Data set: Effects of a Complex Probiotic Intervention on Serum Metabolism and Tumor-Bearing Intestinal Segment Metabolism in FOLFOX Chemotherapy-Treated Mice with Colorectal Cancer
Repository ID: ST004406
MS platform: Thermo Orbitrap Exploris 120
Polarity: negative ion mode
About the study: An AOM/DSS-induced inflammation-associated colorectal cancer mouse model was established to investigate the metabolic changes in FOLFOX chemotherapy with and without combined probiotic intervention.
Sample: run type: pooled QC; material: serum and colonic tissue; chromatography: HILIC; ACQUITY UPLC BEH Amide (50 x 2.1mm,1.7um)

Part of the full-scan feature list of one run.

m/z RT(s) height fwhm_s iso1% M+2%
279.997 125 1.3e5 5 - -
325.006 125 1.2e5 6 - -
189.054 125 1.1e5 5 - -
164.953 125 7.4e4 7 - -
144.066 126 1.9e6 3 - -
377.195 126 1.5e6 2 - -
255.821 126 2.2e5 10 - -
303.125 126 1.7e5 4 - -
189.975 126 1.1e5 7 - -
648.349 127 8.4e5 3 33 -
417.117 127 7.5e5 2 - -
816.572 127 6.1e5 4 40 -
846.583 127 5.9e5 4 50 -
330.202 127 5.6e5 3 - -
277.023 127 4.3e5 8 - -
844.603 127 3.8e5 2 - -
894.581 127 3.6e5 3 - -
119.946 127 3.3e5 15 - -
305.141 127 3.1e5 4 - -
874.613 127 3.1e5 5 - -
295.190 127 2.5e5 5 - -
683.098 127 1.4e5 14 - -
618.339 127 9.0e5 3 32 -
295.128 127 6.3e5 3 - -
230.996 127 2.0e5 3 - -
467.300 127 1.6e5 4 - -
530.277 127 1.4e5 3 - -
186.034 127 1.1e5 5 - -
319.226 127 6.3e4 3 - -
231.035 127 6.1e4 4 - -
153.991 127 4.4e4 8 - -
540.271 128 6.9e5 3 29 -
171.027 128 6.6e5 6 - -
142.050 128 5.5e5 3 - -
247.012 128 3.4e5 7 - -
273.169 128 3.4e5 7 - -
285.206 128 2.8e5 4 - -
762.582 128 1.1e5 5 - -
417.320 128 9.9e4 9 - -
227.128 128 7.4e4 6 - -
179.988 128 7.3e4 7 - -
871.688 128 6.7e4 7 76 -
219.844 128 5.6e4 8 - -
628.381 129 8.7e5 3 39 -
249.078 129 6.9e5 4 - -
601.346 129 2.2e5 3 - -
574.326 129 2.1e5 5 - -
619.455 129 2.0e5 8 50 -
433.028 129 1.9e5 3 - -
248.081 129 1.8e5 4 - -
281.175 129 1.7e5 6 - -
602.345 129 1.5e5 4 - -
241.092 129 8.4e4 3 - -
97.040 129 7.6e4 6 - -
256.092 129 7.1e4 5 - -
220.178 129 5.7e4 34 - -
189.034 129 5.1e4 5 - -
516.271 129 6.0e5 3 - -
151.060 129 4.7e5 5 - -
222.076 129 2.8e5 3 - -
131.071 129 2.4e5 4 - -
88.040 129 1.2e5 11 - -
311.185 129 1.0e5 4 - -
142.020 129 7.6e4 6 - -
819.591 129 4.8e4 9 - -
155.009 130 9.1e5 4 - -
111.019 130 5.8e5 4 - -
296.072 130 5.0e5 4 - -
239.986 130 3.5e5 3 - -
216.980 130 3.3e5 3 - -
594.339 130 3.1e5 4 40 -
269.053 130 2.6e5 4 - -
233.077 130 9.6e4 4 - -
271.050 130 9.1e4 4 - -
177.040 130 6.8e4 8 - -
144.045 130 4.8e4 13 - -
222.968 130 3.5e4 6 - -
87.008 131 4.9e5 4 - -
445.076 131 3.1e5 4 - -
321.049 131 1.7e5 3 - -
225.926 131 1.2e5 14 - -
259.815 131 7.1e4 7 - -
135.920 131 6.5e4 6 - -
171.102 131 5.9e4 43 - -
624.384 131 5.4e4 3 - -
597.308 131 3.9e4 6 - -
214.076 131 2.0e6 3 - -
215.053 131 1.3e6 3 - -
570.339 131 1.3e6 4 28 6
407.279 131 1.1e6 4 29 -
103.044 131 1.0e6 3 - -
283.190 131 9.5e5 5 16 -
185.042 131 7.5e5 3 - -
103.043 131 6.4e5 3 - -
614.365 131 6.1e5 3 - -
231.027 131 5.7e5 3 - -
147.066 131 5.3e5 3 - -
607.346 131 5.0e5 3 - -
103.046 131 4.5e5 3 - -
136.891 131 4.2e5 14 - -
261.028 131 2.9e5 3 - -
600.350 131 2.3e5 3 - -
291.038 131 1.5e5 3 - -
546.295 131 1.2e5 3 - -
245.083 131 1.1e5 2 - -
202.964 131 9.2e4 2 - -
132.900 131 8.0e4 9 - -
149.046 131 7.8e4 11 - -
231.067 131 7.2e4 6 - -
635.282 131 6.8e4 9 - -
223.027 131 6.6e4 6 - -
199.169 131 6.5e4 46 - -
249.987 131 6.1e4 7 - -
167.835 131 6.0e4 8 - -
137.891 131 4.9e4 12 - -
146.024 131 4.2e4 22 - -
159.029 131 4.1e4 13 - -
218.876 131 3.8e4 9 - -
155.865 131 3.5e4 5 - -
242.220 131 3.3e4 13 - -
189.040 132 2.1e6 3 - -
134.894 132 1.4e6 14 - -
209.948 132 7.2e5 16 - -
287.057 132 3.3e5 3 - -
243.898 132 2.1e5 18 - -
135.894 132 1.7e5 13 - -
165.836 132 1.5e5 13 - -
596.354 132 1.4e5 4 - -
573.314 132 1.3e5 3 - -
129.019 132 1.1e5 14 - -
254.220 132 1.0e5 60 - -
133.050 132 7.2e4 5 - -
521.237 132 6.7e4 3 - -
443.255 132 6.4e4 4 - -
112.040 132 5.8e4 5 - -
224.802 132 5.2e4 5 - -
301.216 132 5.1e4 4 - -
228.027 132 4.7e4 9 - -
222.951 132 3.8e4 24 - -
298.246 132 3.4e4 14 - -
92.025 132 2.9e4 11 - -
255.159 133 7.2e5 4 16 -
496.303 133 7.1e5 3 31 -
246.991 133 6.0e5 3 - -
257.175 133 4.1e5 4 14 -
163.839 133 1.8e5 13 - -
121.029 133 1.1e5 23 - -
245.894 133 8.9e4 14 - -
148.970 133 4.3e4 24 - -
237.185 133 4.1e4 8 - -
302.054 134 3.4e5 3 - -
115.020 134 3.1e5 4 - -
556.324 134 2.4e5 3 - -
277.110 134 1.9e5 3 - -
190.858 134 1.5e5 14 - -
211.946 134 1.1e5 14 - -
415.196 134 1.1e5 3 - -
279.126 134 1.0e5 3 - -
162.982 134 8.5e4 41 - -
169.833 134 8.2e4 8 - -
100.022 134 6.7e4 4 - -
144.012 134 5.9e4 3 - -
187.027 134 4.9e4 5 - -
182.988 134 4.6e4 40 - -
171.831 134 4.2e4 6 - -
186.863 134 3.7e4 8 - -
243.967 134 1.5e5 11 - -
117.055 134 1.4e5 6 - -
165.076 134 9.4e4 4 - -
173.025 134 7.0e4 11 - -
232.997 134 5.0e4 5 - -
135.031 134 4.5e4 18 - -
214.832 134 3.6e4 7 - -
100.933 134 3.3e4 3 - -
144.866 134 3.0e4 7 - -
248.131 134 2.8e4 4 - -
206.974 134 2.7e4 9 - -
215.072 135 1.1e6 3 - -
73.029 135 7.9e5 4 - -
263.113 135 3.6e5 3 - -
214.076 135 3.1e5 3 - -
127.001 135 1.7e5 7 - -
540.329 135 1.6e5 4 28 -
284.124 135 9.6e4 3 - -
188.971 135 7.2e4 4 - -
263.094 135 7.2e4 3 - -
509.237 135 7.0e4 3 - -
564.329 135 6.1e4 3 - -
207.050 135 3.3e4 4 - -
242.077 136 8.9e5 4 11 -
202.987 136 2.0e5 6 - -
171.946 136 1.2e5 9 - -
288.082 136 1.1e5 3 - -
568.360 136 1.1e5 6 29 -
158.118 136 1.1e5 4 - -
187.009 136 7.5e4 5 - -
802.556 136 7.2e4 4 - -
299.075 136 6.3e4 3 - -
278.054 136 5.7e4 4 - -
142.975 136 5.1e4 6 - -
830.588 136 4.7e4 4 - -
747.563 136 4.3e4 4 - -
434.990 136 4.3e4 5 - -
332.109 136 3.9e4 3 - -
224.004 136 3.6e4 11 - -
225.185 136 3.2e4 19 - -
157.086 136 3.1e4 10 - -
619.287 136 2.6e4 8 - -
306.057 136 1.6e6 4 9 -
328.039 136 7.9e5 4 9 -
269.066 136 4.1e5 4 - -
153.030 136 1.7e5 4 - -
344.012 136 1.6e5 4 - -
301.020 136 1.5e5 4 - -
253.144 136 1.5e5 7 - -
188.092 136 1.4e5 3 - -
487.130 136 1.3e5 3 - -
183.040 136 9.2e4 4 - -
355.075 136 7.5e4 3 - -
316.994 136 5.2e4 4 - -
244.058 136 5.2e4 3 - -
265.043 136 5.1e4 3 - -
302.098 136 5.0e4 4 - -
189.112 136 4.6e4 3 - -
167.836 136 3.7e4 7 - -
216.055 136 3.3e4 8 - -
249.185 137 8.1e4 4 - -
570.375 137 7.1e4 3 - -
393.263 138 8.7e4 4 - -
599.318 138 3.7e4 5 - -
556.360 139 1.4e5 3 - -
271.191 139 9.4e4 10 - -
346.139 139 4.8e4 4 - -
357.213 139 1.9e5 4 - -
307.154 139 1.2e5 5 29 -
263.164 139 6.6e4 5 - -
220.064 139 4.4e4 4 - -
309.170 139 3.4e4 8 - -
216.980 140 1.9e5 4 - -
843.656 140 8.4e4 3 75 29
137.024 140 4.7e4 8 - -
194.045 140 4.3e4 4 - -
309.100 141 7.9e4 3 - -
353.929 141 6.1e4 3 - -
268.952 141 5.2e4 4 - -
315.973 141 4.8e4 3 - -
276.076 141 4.8e4 10 - -
274.104 141 4.4e4 8 - -
357.134 141 3.1e4 4 - -
230.996 142 1.5e6 4 10 5
141.016 142 1.4e6 7 - -
277.072 142 2.1e5 11 - -
267.159 142 7.7e4 6 - -
252.978 142 6.5e4 4 - -
410.199 142 5.8e4 3 - -
227.103 142 4.2e4 4 - -
345.136 142 3.1e4 3 - -
241.144 142 2.8e4 5 - -
269.175 143 3.6e5 5 19 -
686.329 143 7.3e4 3 - -
223.169 143 6.9e4 5 - -
278.980 143 2.7e4 8 - -
662.329 143 7.0e4 7 - -
261.123 143 4.4e4 2 - -
412.215 143 3.8e4 3 - -
521.237 143 2.8e4 3 - -
257.175 144 2.5e5 6 15 -
642.361 144 5.3e4 3 - -
295.154 144 4.4e4 6 - -
530.278 144 4.2e4 3 - -
283.077 145 1.4e6 5 9 2
364.211 145 4.5e4 3 - -
186.076 145 3.7e4 6 - -
188.082 146 6.2e5 5 12 -
242.051 146 5.4e5 10 7 -
251.078 146 8.7e4 4 - -
638.329 146 6.6e4 2 - -
285.093 146 2.5e5 4 9 -
386.200 146 2.4e5 3 22 -
222.097 146 6.3e4 4 - -
262.012 146 5.3e4 3 - -
614.329 146 4.8e4 4 - -
273.090 146 4.4e4 4 - -
175.097 146 4.2e4 4 - -
256.058 147 5.9e5 7 10 37
258.074 147 1.9e5 4 - -
525.033 147 1.1e5 4 - -
690.288 147 1.0e5 4 - -
236.078 147 6.8e4 4 - -
309.170 147 4.5e4 4 - -
367.104 147 4.4e4 8 - -
531.277 147 4.1e4 4 - -
144.102 147 3.3e4 5 - -
192.958 147 2.9e4 18 - -
116.972 147 2.8e4 31 - -
101.060 147 2.8e4 17 - -
215.032 148 1.6e6 5 6 33
384.184 148 6.0e5 3 23 -
314.064 148 5.5e5 10 14 31
130.050 148 5.2e5 4 - -
165.837 148 4.1e5 3 - -
643.287 148 3.7e5 3 - -
163.840 148 3.7e5 3 - -
221.011 148 3.7e5 3 - -
132.867 148 3.1e5 28 - -
197.807 148 3.0e5 3 - -
195.810 148 2.2e5 3 - -
134.865 148 2.2e5 26 - -
193.071 148 2.2e5 4 - -
248.092 148 1.7e5 4 19 -
197.092 148 1.6e5 4 - -
229.048 148 1.5e5 3 - -
192.856 148 1.4e5 4 - -
199.804 148 1.4e5 3 - -
255.159 148 1.3e5 7 - -
182.929 148 1.3e5 5 - -
167.833 148 1.1e5 3 - -
666.289 148 1.0e5 2 - -
261.087 148 1.0e5 4 - -
170.833 148 9.5e4 13 - -
300.066 148 9.1e4 4 - -
136.862 148 8.7e4 24 - -
257.818 148 7.9e4 9 - -
89.026 148 7.8e4 4 - -
255.821 148 7.7e4 10 - -
229.064 148 7.5e4 4 - -
210.949 148 7.3e4 4 - -
283.028 148 6.7e4 9 - -
168.835 148 6.2e4 10 - -
172.830 148 6.1e4 9 - -
299.073 148 4.7e4 4 - -
291.088 148 4.4e4 3 - -
208.934 148 3.6e4 5 - -
160.841 148 3.5e4 5 - -
259.815 148 3.3e4 7 - -
208.985 148 3.3e4 4 - -
412.182 148 3.2e4 4 - -
174.828 148 2.8e4 12 - -
147.066 148 2.6e4 11 - -
599.318 148 4.2e5 2 - -
253.092 148 4.2e5 4 11 -
537.232 148 2.5e5 3 - -
202.108 148 1.2e5 3 - -
336.071 148 8.7e4 3 - -
217.877 148 6.5e4 24 - -
117.055 148 4.2e4 16 - -
597.302 149 3.5e5 4 - -
261.006 149 1.4e5 6 - -
595.287 150 1.5e6 2 - -
429.081 150 1.7e5 3 24 -
515.240 150 4.5e4 3 - -
491.336 150 3.6e4 6 - -
244.896 150 3.6e4 17 - -
544.266 152 9.8e4 5 - -
359.150 152 7.0e4 3 - -
568.266 152 5.3e4 5 - -
171.946 152 2.8e4 5 - -
643.287 152 1.8e6 3 34 14
300.951 152 2.1e5 4 - -
267.992 152 1.5e5 4 - -
212.023 152 1.5e5 3 - -
360.184 152 1.3e5 2 - -
389.020 152 8.7e4 3 - -
158.938 152 8.2e4 10 - -
382.168 152 7.3e4 3 - -
299.185 152 6.7e4 3 - -
195.905 152 6.0e4 4 - -
395.099 152 6.0e4 11 - -
169.833 152 5.4e4 3 - -
236.952 152 5.2e4 5 - -
274.104 152 4.2e4 5 - -
277.103 152 3.4e4 4 - -
220.031 152 3.3e4 3 - -
99.021 152 3.3e4 6 - -
489.971 152 3.2e4 3 - -
103.035 153 1.9e6 10 - -
341.082 153 1.6e6 9 12 3
358.168 153 9.2e5 3 17 -
109.040 153 6.8e5 18 6 -
701.289 153 6.4e5 3 - -
704.264 153 4.1e5 3 29 -
112.985 153 3.7e5 26 - -
717.263 153 3.4e5 3 - -
75.008 153 3.4e5 8 - -
194.905 153 3.2e5 4 - -
106.041 153 2.9e5 28 8 -
102.038 153 2.7e5 11 - -
165.005 153 2.5e5 4 - -
327.216 153 2.5e5 4 20 -
73.029 153 2.4e5 5 - -
825.291 153 2.2e5 3 - -
720.239 153 2.0e5 3 - -
204.029 153 1.9e5 6 - -
677.246 153 1.8e5 3 - -
139.026 153 1.8e5 4 - -
140.010 153 1.8e5 4 - -
326.091 153 1.6e5 10 18 -
777.275 153 1.5e5 3 - -
95.025 153 1.2e5 11 - -
160.040 153 1.1e5 5 - -
